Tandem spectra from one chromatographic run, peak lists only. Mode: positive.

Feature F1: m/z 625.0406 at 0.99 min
393.972/15,413.978/14,415.972/11,455.988/17,475.994/23,477.990/36,540.005/101,541.009/14,558.016/36,622.029/999,623.031/176

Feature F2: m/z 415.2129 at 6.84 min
105.072/35,133.066/999,134.070/110,151.073/39,331.214/105,341.237/38,359.251/32

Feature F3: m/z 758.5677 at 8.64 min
184.074/999,185.078/100,758.571/120

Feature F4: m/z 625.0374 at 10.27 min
393.972/19,413.978/13,415.973/14,455.987/19,475.994/21,477.990/39,540.006/101,541.010/15,558.018/37,622.029/999,623.032/176

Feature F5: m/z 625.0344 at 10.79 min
393.971/18,413.978/13,415.973/13,455.988/17,475.994/22,477.990/35,540.006/100,541.009/12,558.017/36,622.029/999,623.032/176

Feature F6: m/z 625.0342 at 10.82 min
393.971/18,413.977/14,415.973/12,455.988/17,475.994/20,477.990/38,540.006/104,541.009/13,558.017/35,622.029/999,623.032/181

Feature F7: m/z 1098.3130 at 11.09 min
89.060/39,109.102/34,133.091/38,144.078/40,153.131/36,163.150/33,166.093/50,188.104/39,245.231/98,263.235/191,264.240/44,281.245/50,307.265/567,308.265/112,526.347/76,584.474/35,745.421/166,746.440/56,789.448/94,818.071/38,957.704/40,1051.675/88,1052.695/72,1053.672/42,1098.315/999

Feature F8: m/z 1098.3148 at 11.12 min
133.082/46,151.114/28,165.131/48,166.090/38,175.146/36,177.113/37,179.173/35,189.164/33,221.228/38,245.226/82,263.242/163,264.242/41,281.245/50,307.266/486,308.270/110,319.216/37,526.344/107,526.843/67,745.420/132,746.424/72,789.429/39,818.081/48,863.719/33,1051.678/88,1052.668/46,1098.311/999

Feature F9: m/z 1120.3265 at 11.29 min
125.132/36,133.089/87,151.146/36,245.223/59,246.222/36,263.237/210,281.248/45,307.264/787,308.269/192,309.279/42,548.349/83,548.856/64,561.482/38,789.443/173,790.448/89,1095.693/101,1096.698/58,1120.326/999

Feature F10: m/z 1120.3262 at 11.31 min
109.102/35,133.086/83,151.114/36,151.149/44,175.151/34,245.229/70,263.237/220,264.240/54,281.244/70,307.264/943,308.269/203,309.285/57,341.229/42,548.350/87,548.857/96,549.370/44,701.381/39,789.443/245,790.453/119,833.473/57,840.085/40,980.209/34,1063.736/35,1069.418/44,1095.716/118,1096.703/103,1118.132/35,1120.325/999

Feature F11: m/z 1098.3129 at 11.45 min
81.072/20,97.105/17,121.103/20,133.086/50,151.117/17,161.135/22,165.129/19,177.167/17,179.143/21,179.182/25,207.175/19,239.152/33,245.226/50,246.233/29,263.238/161,264.239/19,281.247/39,307.264/399,308.271/51,395.225/19,526.340/76,526.843/33,561.490/25,583.460/30,613.344/20,745.424/133,746.428/56,789.448/44,790.452/24,817.562/28,818.067/27,958.187/20,1051.681/72,1052.690/40,1053.675/23,1098.312/999

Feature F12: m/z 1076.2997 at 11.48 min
163.144/64,166.092/53,245.232/94,263.237/234,264.242/67,281.249/66,307.263/616,308.270/191,309.279/74,327.202/54,504.333/63,701.399/160,702.402/72,745.397/56,745.431/58,787.512/60,1007.660/91,1072.746/53,1073.754/48,1074.083/99,1074.757/80,1076.307/999

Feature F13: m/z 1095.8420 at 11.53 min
133.086/55,133.103/45,155.106/46,175.150/43,183.139/47,207.173/61,245.227/191,254.146/57,263.241/373,264.239/97,281.251/94,307.265/999,308.266/148,309.277/63,526.346/202,526.844/67,527.330/41,561.490/50,583.469/71,584.471/49,613.345/42,745.419/351,746.424/142,789.445/173,790.443/52,817.571/49,863.710/50,1051.682/151,1052.678/133,1092.404/46,1092.451/59,1092.771/171,1093.110/169,1093.438/93,1093.779/87,1094.110/96

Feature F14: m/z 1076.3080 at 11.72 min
133.088/53,135.114/42,177.113/71,239.149/44,245.226/150,246.231/53,263.236/199,306.205/44,307.265/691,308.270/156,309.273/59,583.462/79,701.388/101,745.425/69,795.562/66,796.070/42,935.681/53,936.182/63,1007.667/57,1008.658/42,1073.745/72,1074.090/63,1074.431/113,1074.750/50,1076.300/999

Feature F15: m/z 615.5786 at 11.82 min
613.416/47,615.583/999

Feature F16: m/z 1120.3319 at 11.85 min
133.086/40,144.080/21,147.116/21,161.134/27,165.124/31,175.150/27,179.146/24,188.105/31,210.115/27,225.185/24,245.226/68,263.237/156,264.239/57,281.247/27,289.254/20,307.263/447,308.269/114,309.276/54,548.352/40,548.851/35,559.350/29,561.489/26,583.464/31,699.455/20,789.444/153,790.449/56,833.477/25,839.594/20,979.721/29,980.205/33,980.698/24,1095.704/80,1096.698/30,1097.703/22,1118.448/23,1120.328/999

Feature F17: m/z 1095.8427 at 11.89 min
133.083/47,161.130/54,177.113/63,179.144/48,188.102/47,245.226/137,246.228/43,263.237/303,264.237/62,281.245/83,307.264/999,308.268/271,309.272/62,526.341/95,526.844/66,583.476/108,584.473/52,745.417/396,746.424/120,747.429/42,789.443/148,790.445/48,817.569/46,957.698/60,958.194/61,958.694/62,1051.678/137,1052.679/108,1053.705/51,1092.308/59,1092.438/77,1092.781/144,1093.103/198,1093.440/149,1093.778/90,1094.102/73

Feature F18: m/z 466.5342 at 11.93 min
465.233/100,466.536/999

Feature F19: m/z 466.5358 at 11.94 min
115.966/38,337.203/67,466.536/999

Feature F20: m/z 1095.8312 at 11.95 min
109.104/54,111.117/64,123.115/53,133.085/110,137.134/58,193.160/77,245.226/203,263.237/370,264.240/73,281.246/126,289.256/53,307.264/999,308.266/167,523.867/52,526.339/119,526.845/77,527.348/56,537.327/52,583.471/123,584.471/57,613.345/64,745.419/388,746.415/180,789.443/125,817.573/92,957.688/67,958.195/56,959.188/52,1051.676/175,1052.694/98,1092.446/86,1092.771/244,1093.105/310,1093.441/159,1093.779/130,1094.107/68

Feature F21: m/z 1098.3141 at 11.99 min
89.060/20,95.088/14,133.087/28,149.133/17,161.136/17,193.154/19,210.121/16,211.169/14,245.227/76,263.237/101,264.242/40,281.249/47,282.251/17,307.265/386,308.267/84,526.345/49,526.844/25,534.326/15,537.835/19,583.471/36,677.457/16,745.420/149,746.417/39,789.450/41,790.452/16,817.578/27,818.075/22,863.700/19,957.706/20,958.194/24,958.704/18,1051.676/57,1052.675/28,1053.677/17,1067.180/15,1098.316/999

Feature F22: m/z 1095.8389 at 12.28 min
109.103/55,133.089/67,149.133/67,151.109/54,165.130/56,221.227/56,245.226/192,263.238/374,264.238/108,281.247/114,307.265/999,308.266/250,526.341/161,526.838/65,527.354/60,537.336/86,583.473/141,677.455/84,745.420/528,746.432/157,789.444/64,790.443/74,817.575/86,818.077/77,818.560/58,957.685/92,958.190/56,1051.664/259,1052.687/180,1053.688/71,1067.187/66,1092.441/107,1092.775/318,1093.114/356,1093.442/261,1093.779/152

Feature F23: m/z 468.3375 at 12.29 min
115.964/37,465.229/52,466.535/999

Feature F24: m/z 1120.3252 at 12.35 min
83.088/18,89.060/19,95.085/22,111.120/19,121.101/21,133.090/38,149.136/20,163.152/21,177.114/20,188.100/20,189.165/28,245.228/70,263.237/147,264.243/20,281.253/57,289.255/27,306.211/21,307.263/436,308.266/82,309.278/48,548.357/37,548.862/25,559.343/27,699.970/21,789.446/95,790.444/53,833.475/26,840.087/20,863.705/23,980.199/29,1063.751/21,1095.708/56,1096.709/36,1117.807/23,1120.328/999

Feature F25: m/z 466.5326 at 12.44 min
115.962/63,466.536/999

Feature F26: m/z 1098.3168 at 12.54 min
97.103/13,133.089/19,161.131/20,165.130/19,166.091/17,175.147/21,179.178/17,181.160/21,207.175/13,245.228/82,263.237/104,264.240/20,281.248/20,307.265/287,308.269/74,309.275/21,526.344/63,526.846/35,537.328/17,537.837/15,569.318/16,583.472/35,677.451/18,745.420/140,746.427/42,789.447/30,790.454/27,818.077/14,818.582/13,863.717/21,864.723/14,958.194/30,1051.675/58,1052.699/27,1053.672/23,1098.314/999

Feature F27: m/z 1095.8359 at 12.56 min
111.120/52,133.090/89,151.108/58,161.133/48,177.111/55,189.162/50,245.228/180,263.237/365,264.242/87,281.248/163,282.251/56,307.262/999,308.267/293,309.281/57,526.342/187,526.840/69,534.821/59,537.327/68,583.471/142,745.421/305,746.424/103,747.416/71,789.446/165,817.575/91,818.074/83,863.724/54,957.686/56,958.189/71,1051.675/179,1052.673/132,1092.429/155,1092.767/237,1093.104/271,1093.438/299,1093.769/147,1094.112/76

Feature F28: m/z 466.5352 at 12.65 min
115.963/47,466.536/999

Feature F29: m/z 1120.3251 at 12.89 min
109.099/28,111.119/27,133.089/60,177.114/49,193.167/29,239.152/26,245.229/83,263.239/194,281.249/56,283.173/27,307.264/566,308.266/162,309.275/59,548.348/26,548.866/37,583.461/27,699.957/26,789.448/124,790.440/38,980.207/34,1095.694/66,1096.720/30,1097.708/41,1117.772/26,1118.437/27,1120.328/999

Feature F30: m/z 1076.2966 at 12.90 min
121.100/23,179.145/22,179.178/23,245.231/56,263.238/142,264.240/25,281.249/36,307.218/22,307.263/459,308.267/92,309.279/44,327.201/26,504.332/56,561.501/26,583.470/22,701.389/107,702.400/27,745.432/55,746.418/25,935.688/22,936.186/24,1007.649/52,1055.104/27,1073.743/37,1074.088/77,1074.432/69,1074.784/43,1076.304/999

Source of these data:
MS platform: maXis
Run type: blank
Method: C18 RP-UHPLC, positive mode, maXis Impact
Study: GFOP - Food - Plate15 grain
MassIVE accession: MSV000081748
